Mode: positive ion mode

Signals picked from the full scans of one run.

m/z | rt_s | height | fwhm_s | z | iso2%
522.504 | 930 | 4.6e1 | 15 | - | -
563.532 | 930 | 2.7e1 | 5 | - | -
589.559 | 930 | 2.3e1 | 12 | - | -
463.303 | 931 | 5.0e1 | 4 | - | -
534.506 | 931 | 4.3e1 | 6 | - | -
678.672 | 931 | 3.2e1 | 6 | - | -
498.501 | 931 | 3.0e1 | 11 | - | -
317.290 | 931 | 2.7e1 | 6 | - | -
569.583 | 931 | 2.5e1 | 10 | - | -
645.609 | 931 | 2.3e1 | 6 | - | -
529.252 | 931 | 6.8e1 | 34 | - | -
571.489 | 931 | 2.4e1 | 3 | - | -
674.659 | 932 | 3.7e1 | 9 | - | -
658.625 | 932 | 3.0e1 | 5 | - | -
553.556 | 932 | 3.0e1 | 6 | - | -
146.981 | 932 | 3.0e1 | 11 | - | -
413.274 | 932 | 2.9e1 | 6 | - | -
634.626 | 932 | 5.3e1 | 27 | - | -
505.253 | 932 | 5.1e1 | 11 | - | -
628.583 | 932 | 2.7e1 | 8 | - | -
525.514 | 932 | 2.3e1 | 3 | - | -
539.544 | 932 | 2.3e1 | 5 | - | -
698.657 | 932 | 2.2e1 | 6 | - | -
612.642 | 932 | 2.1e1 | 7 | - | -
554.560 | 933 | 5.6e1 | 7 | - | -
186.978 | 933 | 4.6e1 | 4 | - | -
646.622 | 933 | 4.2e1 | 8 | - | -
142.991 | 933 | 4.1e1 | 41 | - | -
663.649 | 933 | 2.5e1 | 5 | - | -
509.281 | 933 | 2.4e1 | 5 | - | -
624.635 | 933 | 4.7e1 | 11 | - | -
532.492 | 933 | 2.6e1 | 5 | - | -
337.277 | 933 | 2.5e1 | 6 | - | -
273.168 | 933 | 2.2e1 | 10 | - | -
650.653 | 934 | 4.6e1 | 12 | - | -
686.655 | 934 | 2.7e1 | 12 | - | -
484.490 | 934 | 2.0e1 | 4 | - | -
243.886 | 934 | 5.4e1 | 11 | - | -
548.515 | 934 | 4.9e1 | 17 | 1 | -
586.534 | 934 | 3.0e1 | 3 | - | -
563.545 | 934 | 3.0e1 | 4 | - | -
511.505 | 934 | 2.5e1 | 6 | - | -
636.636 | 935 | 6.2e1 | 6 | - | -
592.582 | 935 | 5.7e1 | 5 | - | -
567.562 | 935 | 3.3e1 | 6 | - | -
609.626 | 935 | 3.0e1 | 3 | - | -
765.469 | 935 | 3.0e1 | 6 | - | -
482.468 | 935 | 2.1e1 | 3 | - | -
576.543 | 935 | 5.8e1 | 8 | - | -
676.669 | 935 | 3.8e1 | 17 | - | -
579.564 | 935 | 3.5e1 | 9 | - | -
621.617 | 935 | 2.6e1 | 4 | - | -
704.690 | 935 | 2.2e1 | 5 | - | -
590.559 | 936 | 5.1e1 | 4 | - | -
649.413 | 936 | 4.9e1 | 4 | - | -
602.569 | 936 | 4.2e1 | 5 | - | -
531.274 | 936 | 3.8e1 | 8 | - | -
664.668 | 936 | 3.8e1 | 4 | - | -
607.598 | 936 | 3.3e1 | 9 | - | -
658.637 | 936 | 3.2e1 | 7 | 1 | -
496.472 | 936 | 3.1e1 | 5 | - | -
525.524 | 936 | 2.9e1 | 5 | - | -
647.638 | 936 | 2.9e1 | 6 | - | -
667.684 | 936 | 2.4e1 | 4 | - | -
603.420 | 936 | 2.0e1 | 5 | - | -
633.420 | 936 | 6.8e1 | 5 | - | -
144.984 | 936 | 5.7e1 | 19 | - | -
646.621 | 936 | 5.5e1 | 3 | - | -
616.410 | 936 | 5.4e1 | 5 | - | -
588.554 | 936 | 4.1e1 | 3 | - | -
471.249 | 936 | 3.7e1 | 17 | - | -
598.614 | 936 | 3.2e1 | 6 | - | -
597.613 | 936 | 2.9e1 | 4 | - | -
451.281 | 936 | 2.9e1 | 5 | - | -
547.502 | 936 | 2.7e1 | 4 | - | -
640.590 | 936 | 2.5e1 | 4 | - | -
665.409 | 936 | 2.3e1 | 5 | - | -
381.243 | 936 | 2.2e1 | 4 | - | -
535.508 | 936 | 2.2e1 | 8 | - | -
538.532 | 937 | 7.0e1 | 25 | - | -
615.406 | 937 | 5.4e1 | 5 | - | -
494.468 | 937 | 3.8e1 | 9 | - | -
633.615 | 937 | 3.1e1 | 21 | - | -
577.547 | 937 | 3.1e1 | 4 | - | -
435.285 | 937 | 2.7e1 | 7 | - | -
181.122 | 937 | 2.6e1 | 2 | - | -
520.485 | 937 | 4.0e1 | 27 | - | -
508.487 | 937 | 3.5e1 | 4 | - | -
605.572 | 937 | 3.3e1 | 4 | - | -
512.518 | 937 | 3.1e1 | 4 | 1 | -
427.307 | 937 | 2.4e1 | 3 | - | -
827.500 | 937 | 2.3e1 | 7 | - | -
562.534 | 938 | 6.2e1 | 12 | - | -
576.552 | 938 | 5.8e1 | 4 | - | -
783.568 | 938 | 4.7e1 | 12 | - | -
526.535 | 938 | 4.2e1 | 29 | - | -
546.508 | 938 | 3.2e1 | 10 | - | -
637.639 | 938 | 3.0e1 | 3 | - | -
337.271 | 938 | 2.5e1 | 9 | - | -
524.515 | 938 | 6.4e1 | 15 | - | -
590.566 | 938 | 6.0e1 | 19 | - | -
644.612 | 938 | 3.9e1 | 19 | - | -
678.694 | 938 | 3.9e1 | 6 | - | -
567.570 | 938 | 3.6e1 | 6 | - | -
539.535 | 938 | 3.3e1 | 8 | - | -
932.623 | 938 | 2.8e1 | 4 | - | -
640.676 | 938 | 2.5e1 | 3 | - | -
560.527 | 939 | 3.9e1 | 5 | - | -
595.599 | 939 | 3.5e1 | 8 | - | -
628.571 | 939 | 3.0e1 | 7 | - | -
677.679 | 939 | 2.8e1 | 7 | - | -
625.645 | 939 | 2.8e1 | 4 | - | -
608.613 | 939 | 6.2e1 | 13 | - | -
660.644 | 939 | 4.6e1 | 28 | - | -
593.582 | 939 | 4.1e1 | 12 | - | -
702.689 | 939 | 3.8e1 | 10 | - | -
698.666 | 939 | 2.5e1 | 7 | - | -
523.495 | 939 | 2.4e1 | 4 | - | -
313.276 | 940 | 6.8e1 | 5 | - | -
550.536 | 940 | 6.3e1 | 19 | - | -
620.614 | 940 | 6.1e1 | 12 | - | -
586.540 | 940 | 3.5e1 | 16 | - | -
696.649 | 940 | 2.3e1 | 5 | - | -
554.568 | 940 | 6.5e1 | 8 | - | -
406.331 | 940 | 5.4e1 | 10 | - | -
569.593 | 940 | 2.5e1 | 8 | - | -
338.340 | 941 | 5.8e1 | 14 | - | -
596.606 | 941 | 5.5e1 | 7 | - | -
562.528 | 941 | 5.5e1 | 5 | - | -
496.484 | 941 | 2.9e1 | 3 | - | -
647.626 | 941 | 2.7e1 | 5 | - | -
427.295 | 941 | 2.5e1 | 3 | - | -
142.989 | 941 | 2.3e1 | 3 | - | -
629.567 | 941 | 2.1e1 | 12 | - | -
618.594 | 941 | 5.8e1 | 25 | - | -
574.528 | 941 | 4.3e1 | 5 | - | -
664.675 | 941 | 4.2e1 | 3 | - | -
581.579 | 941 | 3.3e1 | 4 | - | -
607.605 | 941 | 3.1e1 | 5 | - | -
671.620 | 941 | 2.4e1 | 4 | - | -
587.377 | 941 | 2.4e1 | 4 | - | -
708.734 | 941 | 2.3e1 | 4 | - | -
509.484 | 941 | 2.2e1 | 12 | - | -
538.535 | 942 | 6.0e1 | 3 | - | -
650.656 | 942 | 5.4e1 | 9 | - | -
496.494 | 942 | 3.0e1 | 6 | - | -
145.955 | 942 | 2.9e1 | 6 | - | -
691.690 | 942 | 2.1e1 | 5 | - | -
365.266 | 942 | 6.4e1 | 4 | - | -
540.546 | 942 | 6.3e1 | 34 | - | -
646.621 | 942 | 4.6e1 | 2 | - | -
658.628 | 942 | 3.9e1 | 11 | - | -
783.579 | 942 | 3.8e1 | 6 | 1 | -
663.665 | 942 | 3.0e1 | 13 | - | -
586.531 | 942 | 2.5e1 | 4 | - | -
587.528 | 942 | 2.4e1 | 9 | - | -
566.563 | 943 | 7.4e1 | 32 | - | -
634.619 | 943 | 5.8e1 | 11 | - | -
582.591 | 943 | 5.3e1 | 28 | - | -
560.516 | 943 | 3.9e1 | 6 | - | -
567.559 | 943 | 3.7e1 | 5 | - | -
186.985 | 943 | 3.4e1 | 7 | - | -
508.488 | 943 | 3.0e1 | 3 | - | -
718.706 | 943 | 2.8e1 | 4 | - | -
555.560 | 943 | 2.7e1 | 10 | - | -
541.559 | 943 | 2.4e1 | 3 | - | -
716.692 | 943 | 2.3e1 | 4 | - | -
564.547 | 943 | 7.9e1 | 29 | - | -
510.503 | 943 | 5.1e1 | 21 | - | -
522.501 | 943 | 4.9e1 | 16 | - | -
674.654 | 943 | 3.4e1 | 4 | - | -
525.514 | 943 | 2.0e1 | 7 | - | -
651.661 | 944 | 3.2e1 | 6 | - | -
932.629 | 944 | 2.2e1 | 5 | - | -
144.985 | 944 | 5.1e1 | 11 | - | -
630.598 | 944 | 3.9e1 | 8 | - | -
635.627 | 944 | 3.8e1 | 24 | - | -
765.466 | 944 | 3.0e1 | 5 | - | -
556.584 | 944 | 2.8e1 | 5 | - | -
570.598 | 944 | 2.6e1 | 8 | - | -
611.637 | 944 | 2.6e1 | 4 | - | -
365.271 | 945 | 7.5e1 | 3 | - | -
638.651 | 945 | 4.7e1 | 5 | - | -
366.270 | 945 | 3.2e1 | 7 | - | -
617.580 | 945 | 2.5e1 | 5 | - | -
568.578 | 945 | 5.6e1 | 6 | 1 | -
141.986 | 945 | 5.1e1 | 12 | - | -
567.570 | 945 | 4.2e1 | 5 | - | -
692.698 | 945 | 3.5e1 | 3 | - | -
661.645 | 945 | 3.3e1 | 6 | - | -
558.504 | 945 | 2.5e1 | 4 | - | -
562.535 | 946 | 5.5e1 | 5 | - | -
551.534 | 946 | 4.0e1 | 16 | - | -
672.648 | 946 | 3.4e1 | 11 | - | -
537.518 | 946 | 3.2e1 | 23 | - | -
597.611 | 946 | 3.0e1 | 7 | - | -
615.558 | 946 | 2.8e1 | 13 | - | -
496.485 | 946 | 2.7e1 | 4 | - | -
482.472 | 946 | 2.6e1 | 4 | - | -
598.624 | 946 | 2.4e1 | 4 | - | -
696.652 | 946 | 2.4e1 | 3 | - | -
814.511 | 946 | 6.2e1 | 5 | - | -
485.348 | 946 | 5.1e1 | 4 | - | -
313.273 | 946 | 4.8e1 | 3 | - | -
413.268 | 946 | 4.5e1 | 13 | - | -
644.611 | 946 | 4.1e1 | 5 | - | -
619.591 | 946 | 3.7e1 | 12 | - | -
583.598 | 946 | 3.0e1 | 15 | - | -
563.527 | 946 | 2.8e1 | 4 | - | -
674.439 | 946 | 2.7e1 | 3 | - | -
782.570 | 947 | 8.8e1 | 22 | 1 | -
975.564 | 947 | 8.0e1 | 5 | 1 | -
354.193 | 947 | 7.2e1 | 5 | - | -
140.998 | 947 | 4.7e1 | 6 | - | -
602.562 | 947 | 4.6e1 | 16 | - | -
664.678 | 947 | 4.5e1 | 4 | - | -
628.582 | 947 | 4.4e1 | 15 | - | -
356.187 | 947 | 4.3e1 | 4 | - | -
609.602 | 947 | 3.8e1 | 6 | - | -
680.692 | 947 | 3.2e1 | 7 | - | -
805.561 | 947 | 3.0e1 | 6 | - | -
399.214 | 947 | 2.9e1 | 4 | - | -
538.527 | 947 | 6.8e1 | 11 | - | -
396.219 | 947 | 5.9e1 | 5 | - | -
616.584 | 947 | 5.3e1 | 5 | - | -
548.519 | 947 | 5.2e1 | 11 | - | -
609.610 | 947 | 4.6e1 | 18 | - | -
674.645 | 947 | 4.5e1 | 6 | - | -
649.640 | 947 | 4.0e1 | 6 | - | -
804.554 | 947 | 3.4e1 | 6 | - | -
704.696 | 947 | 2.9e1 | 14 | 1 | -
245.882 | 947 | 2.4e1 | 12 | - | -
608.616 | 948 | 7.0e1 | 6 | - | -
554.564 | 948 | 6.6e1 | 37 | - | -
646.625 | 948 | 4.9e1 | 4 | - | -
534.502 | 948 | 4.3e1 | 18 | - | -
505.264 | 948 | 3.6e1 | 4 | - | -
642.593 | 948 | 3.4e1 | 9 | - | -
611.627 | 948 | 3.1e1 | 7 | - | -
165.992 | 948 | 2.7e1 | 10 | - | -
541.546 | 948 | 2.5e1 | 5 | - | -
523.500 | 948 | 2.4e1 | 11 | - | -
284.911 | 948 | 2.4e1 | 12 | - | -
767.454 | 948 | 2.2e1 | 5 | - | -
521.489 | 948 | 2.1e1 | 5 | - | -
678.684 | 948 | 4.5e1 | 14 | - | -
676.663 | 948 | 4.5e1 | 6 | - | -
243.885 | 948 | 4.0e1 | 14 | - | -
635.633 | 948 | 3.7e1 | 4 | - | -
145.958 | 948 | 3.3e1 | 7 | - | -
603.565 | 948 | 3.2e1 | 9 | - | -
494.470 | 948 | 2.2e1 | 3 | - | -
529.374 | 949 | 5.0e1 | 11 | - | -
690.674 | 949 | 4.3e1 | 4 | 1 | -
595.604 | 949 | 4.2e1 | 9 | - | -
182.961 | 949 | 3.2e1 | 7 | - | -
549.523 | 949 | 3.2e1 | 7 | - | -
651.654 | 949 | 3.1e1 | 7 | - | -
436.372 | 949 | 2.5e1 | 4 | - | -
536.516 | 949 | 5.9e1 | 19 | - | -
652.666 | 949 | 5.5e1 | 10 | - | -
581.579 | 949 | 3.8e1 | 3 | - | -
737.490 | 949 | 2.8e1 | 4 | - | -
525.515 | 949 | 2.5e1 | 10 | - | -
442.307 | 949 | 2.3e1 | 6 | - | -
142.990 | 949 | 2.2e1 | 4 | - | -
578.562 | 950 | 8.1e1 | 30 | - | -
564.550 | 950 | 8.0e1 | 6 | - | -
568.573 | 950 | 6.9e1 | 6 | - | -
638.660 | 950 | 4.3e1 | 3 | - | -
637.644 | 950 | 3.8e1 | 7 | - | -
647.619 | 950 | 3.2e1 | 4 | - | -
600.540 | 950 | 3.0e1 | 5 | - | -
558.495 | 950 | 2.6e1 | 6 | - | -
689.667 | 950 | 2.2e1 | 4 | - | -
626.661 | 950 | 2.1e1 | 7 | - | -
552.547 | 950 | 7.9e1 | 36 | - | -
629.587 | 950 | 2.4e1 | 8 | - | -
622.624 | 951 | 7.2e1 | 17 | 1 | -
550.532 | 951 | 6.7e1 | 25 | - | -
562.538 | 951 | 5.9e1 | 7 | - | -
650.655 | 951 | 5.3e1 | 6 | - | -
485.341 | 951 | 4.9e1 | 9 | - | -
498.502 | 951 | 3.3e1 | 22 | - | -
712.683 | 951 | 2.3e1 | 9 | - | -
594.592 | 951 | 7.5e1 | 7 | - | -
632.605 | 951 | 6.0e1 | 5 | - | -
690.688 | 951 | 3.9e1 | 3 | - | -
689.473 | 951 | 3.6e1 | 4 | - | -
182.964 | 951 | 2.9e1 | 8 | - | -
529.363 | 951 | 2.8e1 | 4 | - | -
182.192 | 951 | 2.2e1 | 12 | - | -
594.596 | 952 | 6.6e1 | 34 | - | -
618.590 | 952 | 5.8e1 | 7 | - | -
630.595 | 952 | 5.2e1 | 15 | - | -
494.454 | 952 | 3.3e1 | 6 | 1 | -
572.519 | 952 | 3.3e1 | 5 | - | -
599.413 | 952 | 5.7e1 | 10 | - | -
600.415 | 952 | 4.9e1 | 9 | - | -
660.636 | 952 | 4.6e1 | 6 | - | -
686.662 | 952 | 3.6e1 | 3 | - | -
631.591 | 952 | 3.2e1 | 5 | - | -
556.578 | 952 | 2.9e1 | 7 | - | -
584.608 | 952 | 2.6e1 | 11 | - | -
223.995 | 952 | 2.5e1 | 3 | - | -
708.734 | 952 | 2.3e1 | 4 | - | -
184.987 | 953 | 6.4e1 | 21 | - | -
664.670 | 953 | 5.4e1 | 13 | 1 | -
637.638 | 953 | 3.2e1 | 2 | - | -
827.487 | 953 | 2.8e1 | 5 | - | -
626.567 | 953 | 2.2e1 | 5 | - | -
484.478 | 953 | 2.2e1 | 4 | - | -
576.545 | 953 | 6.7e1 | 16 | - | -
621.609 | 953 | 4.3e1 | 11 | - | -
380.204 | 953 | 4.2e1 | 3 | - | -
688.666 | 953 | 4.1e1 | 5 | - | -
677.665 | 953 | 3.0e1 | 4 | - | -
186.985 | 953 | 2.7e1 | 5 | - | -
618.422 | 953 | 2.6e1 | 5 | - | -
674.651 | 954 | 4.9e1 | 6 | - | -
111.519 | 954 | 4.7e1 | 15 | - | -
716.697 | 954 | 3.9e1 | 5 | - | -
635.620 | 954 | 3.9e1 | 4 | - | -
629.572 | 954 | 3.2e1 | 9 | - | -
714.680 | 954 | 2.5e1 | 4 | - | -
382.201 | 954 | 2.5e1 | 4 | - | -
338.336 | 954 | 2.2e1 | 4 | - | -
649.635 | 954 | 3.6e1 | 5 | - | -
821.504 | 954 | 2.0e1 | 3 | - | -
737.480 | 955 | 8.7e1 | 6 | 1 | -
610.625 | 955 | 5.8e1 | 10 | - | -
692.697 | 955 | 4.6e1 | 8 | - | -
672.650 | 955 | 3.7e1 | 5 | - | -
702.689 | 955 | 3.5e1 | 9 | - | -
494.474 | 955 | 2.3e1 | 5 | - | -
577.547 | 955 | 3.9e1 | 7 | - | -
663.665 | 955 | 2.9e1 | 5 | - | -
498.495 | 955 | 2.9e1 | 10 | - | -
561.518 | 955 | 2.7e1 | 4 | - | -
441.316 | 956 | 7.6e1 | 8 | - | -
590.568 | 956 | 6.6e1 | 8 | 1 | -
596.608 | 956 | 5.9e1 | 6 | 1 | -
593.578 | 956 | 5.2e1 | 30 | - | -
651.658 | 956 | 3.7e1 | 9 | - | -
563.533 | 956 | 3.6e1 | 15 | - | -
621.434 | 956 | 2.5e1 | 6 | - | -
657.610 | 956 | 2.4e1 | 7 | - | -
587.529 | 956 | 2.3e1 | 6 | - | -
726.677 | 956 | 2.2e1 | 6 | - | -
773.510 | 956 | 5.9e1 | 4 | - | -
526.529 | 956 | 4.9e1 | 37 | - | -
536.522 | 956 | 4.8e1 | 5 | - | -
678.681 | 956 | 4.8e1 | 5 | - | -
787.459 | 956 | 3.8e1 | 5 | - | -
589.549 | 956 | 3.4e1 | 21 | - | -
537.516 | 956 | 2.9e1 | 6 | - | -
639.648 | 956 | 2.7e1 | 2 | - | -
538.533 | 957 | 7.3e1 | 8 | - | -
441.310 | 957 | 6.9e1 | 14 | - | -
568.580 | 957 | 6.8e1 | 7 | - | -
611.468 | 957 | 6.3e1 | 2 | - | -
773.525 | 957 | 5.3e1 | 6 | - | -
605.586 | 957 | 4.2e1 | 7 | - | -
141.983 | 957 | 4.1e1 | 6 | - | -
690.687 | 957 | 3.9e1 | 5 | - | -
354.371 | 957 | 3.6e1 | 5 | - | -
496.486 | 957 | 3.1e1 | 4 | - | -
145.958 | 957 | 3.1e1 | 10 | - | -
696.637 | 957 | 2.8e1 | 9 | - | -
182.967 | 957 | 2.7e1 | 4 | - | -
507.262 | 957 | 5.9e1 | 6 | - | -
782.578 | 957 | 5.9e1 | 14 | - | -
787.450 | 957 | 4.2e1 | 7 | - | -
140.994 | 957 | 3.9e1 | 14 | - | -
661.640 | 957 | 3.1e1 | 5 | - | -
684.647 | 957 | 3.1e1 | 6 | - | -
659.624 | 957 | 2.9e1 | 8 | - | -
598.622 | 957 | 2.4e1 | 8 | - | -
747.426 | 957 | 2.2e1 | 4 | - | -
562.533 | 958 | 6.8e1 | 12 | - | -
634.621 | 958 | 6.0e1 | 8 | - | -
644.602 | 958 | 4.6e1 | 4 | - | -
553.549 | 958 | 3.9e1 | 20 | - | -
546.496 | 958 | 3.1e1 | 4 | - | -
659.633 | 958 | 2.6e1 | 4 | - | -
757.566 | 958 | 2.1e1 | 4 | - | -
650.660 | 958 | 5.4e1 | 8 | - | -
633.612 | 958 | 4.1e1 | 19 | - | -
512.518 | 958 | 3.8e1 | 13 | - | -
539.537 | 958 | 3.7e1 | 15 | - | -
635.638 | 958 | 3.5e1 | 4 | - | -
555.564 | 958 | 3.2e1 | 5 | - | -
583.597 | 958 | 3.2e1 | 8 | - | -
525.520 | 958 | 3.0e1 | 7 | - | -
612.617 | 958 | 3.0e1 | 3 | - | -
765.465 | 958 | 2.9e1 | 8 | - | -
744.718 | 958 | 2.0e1 | 7 | - | -
590.562 | 959 | 7.2e1 | 13 | - | -
383.262 | 959 | 5.9e1 | 3 | - | -
616.407 | 959 | 5.8e1 | 4 | - | -
